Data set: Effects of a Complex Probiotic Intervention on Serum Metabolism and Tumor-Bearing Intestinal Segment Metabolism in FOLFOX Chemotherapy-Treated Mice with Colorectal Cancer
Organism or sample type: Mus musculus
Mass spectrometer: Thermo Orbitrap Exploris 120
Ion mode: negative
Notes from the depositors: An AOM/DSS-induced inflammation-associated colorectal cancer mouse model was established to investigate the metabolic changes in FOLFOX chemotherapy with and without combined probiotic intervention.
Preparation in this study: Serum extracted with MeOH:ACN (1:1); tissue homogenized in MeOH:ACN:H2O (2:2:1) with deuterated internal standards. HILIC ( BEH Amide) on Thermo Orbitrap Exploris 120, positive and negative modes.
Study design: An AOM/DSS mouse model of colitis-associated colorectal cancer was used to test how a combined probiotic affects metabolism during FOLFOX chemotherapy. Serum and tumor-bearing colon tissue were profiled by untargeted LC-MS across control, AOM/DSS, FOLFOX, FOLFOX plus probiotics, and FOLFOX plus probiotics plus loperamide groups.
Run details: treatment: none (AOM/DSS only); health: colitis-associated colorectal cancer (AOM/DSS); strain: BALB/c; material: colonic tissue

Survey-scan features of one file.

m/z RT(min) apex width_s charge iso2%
71.014 3.57 1.6e6 3 - -
346.053 3.57 4.1e5 6 - -
102.056 3.57 2.5e5 4 - -
259.104 3.58 4.6e5 3 - -
245.113 3.58 3.2e5 3 - -
245.088 3.58 1.5e5 3 - -
218.066 3.59 4.0e5 2 - -
279.035 3.60 3.9e5 3 - -
301.017 3.60 2.9e5 3 - -
445.129 3.60 2.9e5 7 1 -
282.010 3.60 1.9e5 3 - -
361.038 3.60 1.7e5 3 - -
443.041 3.60 1.7e5 3 - -
383.020 3.60 1.5e5 3 - -
219.014 3.60 1.5e5 3 - -
302.044 3.60 1.4e5 5 1 -
211.083 3.60 1.1e5 3 - -
188.067 3.61 4.4e5 3 - -
272.085 3.61 3.4e5 9 - -
145.050 3.61 2.8e5 4 - -
262.954 3.61 2.7e5 14 - -
245.076 3.61 1.5e5 4 - -
243.061 3.61 1.1e5 4 - -
189.012 3.62 1.1e6 7 1 -
216.023 3.62 4.6e5 6 - -
186.038 3.62 4.0e5 7 - -
241.011 3.62 3.0e5 3 - -
231.098 3.64 3.7e5 3 - -
77.054 3.64 2.4e5 3 - -
213.048 3.64 2.3e5 9 - -
236.004 3.64 2.1e5 14 - -
235.953 3.64 1.7e5 12 - -
131.034 3.65 6.7e5 3 - -
254.014 3.65 6.0e5 11 - -
266.999 3.65 4.6e5 4 - -
368.009 3.65 4.3e5 4 - -
221.003 3.65 4.1e5 3 - -
346.028 3.65 3.8e5 3 - -
286.006 3.65 3.2e5 3 - -
365.030 3.65 2.4e5 14 1 -
201.996 3.65 2.1e5 3 - -
299.005 3.65 1.9e5 14 - -
204.004 3.65 1.8e5 6 - -
282.035 3.65 1.8e5 5 - -
532.014 3.65 1.2e5 3 - -
432.046 3.65 1.1e5 6 - -
370.983 3.65 1.0e5 3 - -
188.056 3.66 1.3e6 3 - -
217.002 3.66 7.7e5 33 1 -
99.008 3.66 6.1e5 5 - -
264.024 3.66 5.8e5 5 - -
215.032 3.66 4.7e5 2 - -
283.028 3.66 3.5e5 7 - -
324.049 3.66 3.4e5 3 - -
359.118 3.66 2.5e5 3 - -
495.168 3.66 1.3e5 3 - -
208.985 3.66 1.1e5 3 - -
480.121 3.67 1.4e6 2 1 -
362.084 3.67 8.6e5 3 - -
311.108 3.67 8.2e5 3 - -
299.016 3.67 4.7e5 6 - -
298.113 3.67 4.6e5 3 - -
193.034 3.67 4.2e5 3 - -
420.100 3.67 4.1e5 2 - -
76.039 3.67 3.9e5 4 - -
521.126 3.67 3.5e5 2 - -
127.051 3.67 3.4e5 4 - -
374.120 3.67 3.2e5 3 - -
399.003 3.67 3.1e5 3 - -
274.990 3.67 2.7e5 2 - -
562.124 3.67 2.7e5 3 - -
317.001 3.67 2.7e5 2 - -
484.166 3.67 2.5e5 3 - -
244.166 3.67 2.4e5 5 - -
164.011 3.67 2.3e5 7 - -
330.058 3.67 2.3e5 7 - -
504.082 3.67 2.3e5 3 - -
496.094 3.67 2.2e5 3 - -
401.092 3.67 2.2e5 5 - -
120.029 3.67 1.9e5 3 - -
212.032 3.67 1.7e5 3 - -
436.074 3.67 1.4e5 4 - -
336.048 3.67 1.3e5 3 - -
402.163 3.68 6.4e5 4 - -
753.279 3.68 5.6e5 2 - -
414.092 3.68 4.1e5 5 - -
400.097 3.68 3.7e5 5 - -
279.024 3.68 2.7e5 5 - -
996.304 3.68 1.9e5 3 - -
125.899 3.68 1.8e5 40 - -
671.193 3.68 1.8e5 3 - -
267.024 3.68 1.7e5 5 - -
994.326 3.68 1.3e5 3 - -
101.024 3.69 1.6e6 10 1 5
171.006 3.69 1.4e6 5 - -
1087.421 3.69 9.1e5 2 - -
657.198 3.69 9.0e5 3 1 -
595.198 3.69 9.0e5 3 1 -
318.094 3.69 8.7e5 3 - -
513.196 3.69 7.8e5 3 - -
